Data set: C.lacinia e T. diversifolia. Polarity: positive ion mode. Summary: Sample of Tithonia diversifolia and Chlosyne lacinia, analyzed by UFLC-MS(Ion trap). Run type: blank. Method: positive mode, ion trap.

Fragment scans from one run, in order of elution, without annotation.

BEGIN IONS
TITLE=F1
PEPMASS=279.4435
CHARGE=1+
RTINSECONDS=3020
219.107 100
205.140 49
201.046 15
187.104 7
149.089 51
END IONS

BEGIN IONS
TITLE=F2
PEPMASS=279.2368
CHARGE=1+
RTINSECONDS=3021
274.992 4
222.992 6
219.133 100
205.090 21
201.172 7
149.099 63
END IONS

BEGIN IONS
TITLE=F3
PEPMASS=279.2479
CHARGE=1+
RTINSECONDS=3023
261.055 6
251.026 6
223.164 4
219.134 99
205.083 27
201.179 26
149.122 100
END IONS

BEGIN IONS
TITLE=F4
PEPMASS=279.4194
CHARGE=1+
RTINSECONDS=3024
223.090 8
219.155 100
205.168 21
204.911 16
201.092 15
191.138 12
149.126 93
END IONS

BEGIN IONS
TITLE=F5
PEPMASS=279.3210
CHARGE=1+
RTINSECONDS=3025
225.242 6
219.097 100
205.108 43
201.078 12
149.095 54
END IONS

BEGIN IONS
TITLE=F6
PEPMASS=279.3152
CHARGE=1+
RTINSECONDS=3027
243.198 6
223.139 7
219.129 69
205.112 43
201.118 26
149.119 100
END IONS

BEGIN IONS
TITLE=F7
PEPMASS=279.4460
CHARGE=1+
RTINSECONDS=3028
219.138 100
205.141 34
201.131 20
149.098 71
END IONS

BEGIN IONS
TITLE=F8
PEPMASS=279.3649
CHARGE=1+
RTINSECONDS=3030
261.200 12
219.152 77
214.929 5
205.137 32
201.164 21
149.097 100
END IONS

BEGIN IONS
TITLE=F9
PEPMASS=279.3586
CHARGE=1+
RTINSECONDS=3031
219.114 100
205.117 24
201.101 9
149.149 56
END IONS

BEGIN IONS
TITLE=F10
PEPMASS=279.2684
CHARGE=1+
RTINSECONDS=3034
237.211 7
219.130 83
205.145 41
201.138 5
191.086 4
149.129 100
END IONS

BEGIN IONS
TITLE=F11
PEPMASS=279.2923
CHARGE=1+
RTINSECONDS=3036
255.949 5
219.131 100
205.164 62
201.141 9
149.114 81
END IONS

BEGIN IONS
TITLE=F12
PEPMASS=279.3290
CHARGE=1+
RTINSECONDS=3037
243.117 4
219.143 69
205.227 13
205.029 15
201.142 6
191.204 5
149.124 100
END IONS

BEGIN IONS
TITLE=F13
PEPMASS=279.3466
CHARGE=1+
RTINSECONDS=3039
233.179 5
223.271 12
219.131 86
205.085 19
201.145 9
191.230 7
149.146 100
END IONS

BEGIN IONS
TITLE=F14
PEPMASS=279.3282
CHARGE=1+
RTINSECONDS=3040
261.070 7
256.054 7
251.117 4
223.164 15
219.130 97
205.099 35
201.083 16
149.120 100
END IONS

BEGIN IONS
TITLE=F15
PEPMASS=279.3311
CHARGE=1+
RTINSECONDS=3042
250.961 4
223.147 8
219.105 37
205.143 34
149.152 100
END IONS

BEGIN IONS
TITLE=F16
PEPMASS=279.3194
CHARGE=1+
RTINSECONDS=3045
243.171 7
219.157 96
205.163 54
201.158 8
191.175 6
149.109 100
END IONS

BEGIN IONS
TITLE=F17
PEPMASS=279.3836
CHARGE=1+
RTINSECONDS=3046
247.242 5
219.131 59
205.104 41
201.110 12
149.118 100
END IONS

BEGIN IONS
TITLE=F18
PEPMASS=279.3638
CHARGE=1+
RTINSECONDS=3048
223.130 4
219.170 67
205.154 62
201.126 11
149.112 100
END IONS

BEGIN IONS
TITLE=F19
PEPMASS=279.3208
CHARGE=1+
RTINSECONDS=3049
219.122 67
205.166 56
201.145 8
149.139 100
END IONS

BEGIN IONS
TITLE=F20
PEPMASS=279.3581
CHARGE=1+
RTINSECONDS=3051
238.006 6
219.140 100
205.191 39
201.139 20
149.112 87
END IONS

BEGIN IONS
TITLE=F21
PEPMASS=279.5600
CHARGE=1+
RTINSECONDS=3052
219.998 4
219.129 100
205.263 4
205.122 32
201.146 20
149.114 89
END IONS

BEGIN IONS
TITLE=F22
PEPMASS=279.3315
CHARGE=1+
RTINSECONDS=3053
219.109 100
205.128 20
201.076 12
149.122 70
END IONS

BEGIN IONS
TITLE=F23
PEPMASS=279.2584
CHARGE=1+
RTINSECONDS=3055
219.120 62
205.099 29
201.126 11
149.134 100
END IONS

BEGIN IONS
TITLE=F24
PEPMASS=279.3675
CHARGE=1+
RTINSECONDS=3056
261.179 4
223.252 7
219.162 76
205.113 36
201.078 13
149.157 100
END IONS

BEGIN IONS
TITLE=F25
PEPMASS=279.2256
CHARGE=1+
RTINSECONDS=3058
223.182 4
219.121 100
205.178 29
201.141 14
149.115 75
END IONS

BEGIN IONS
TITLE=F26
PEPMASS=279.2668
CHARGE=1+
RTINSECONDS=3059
219.146 49
205.137 44
201.130 6
149.151 100
END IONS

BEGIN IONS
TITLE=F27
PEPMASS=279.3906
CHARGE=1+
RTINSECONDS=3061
223.057 5
219.157 64
205.095 47
149.108 100
END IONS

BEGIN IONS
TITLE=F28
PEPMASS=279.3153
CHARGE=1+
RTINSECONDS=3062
219.128 68
205.100 32
201.091 13
149.120 100
END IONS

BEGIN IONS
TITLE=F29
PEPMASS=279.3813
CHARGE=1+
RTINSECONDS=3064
261.188 5
219.156 100
205.158 52
201.123 11
149.124 91
END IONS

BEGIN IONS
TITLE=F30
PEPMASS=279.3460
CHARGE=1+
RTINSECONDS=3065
219.109 81
205.143 57
201.115 19
149.111 100
END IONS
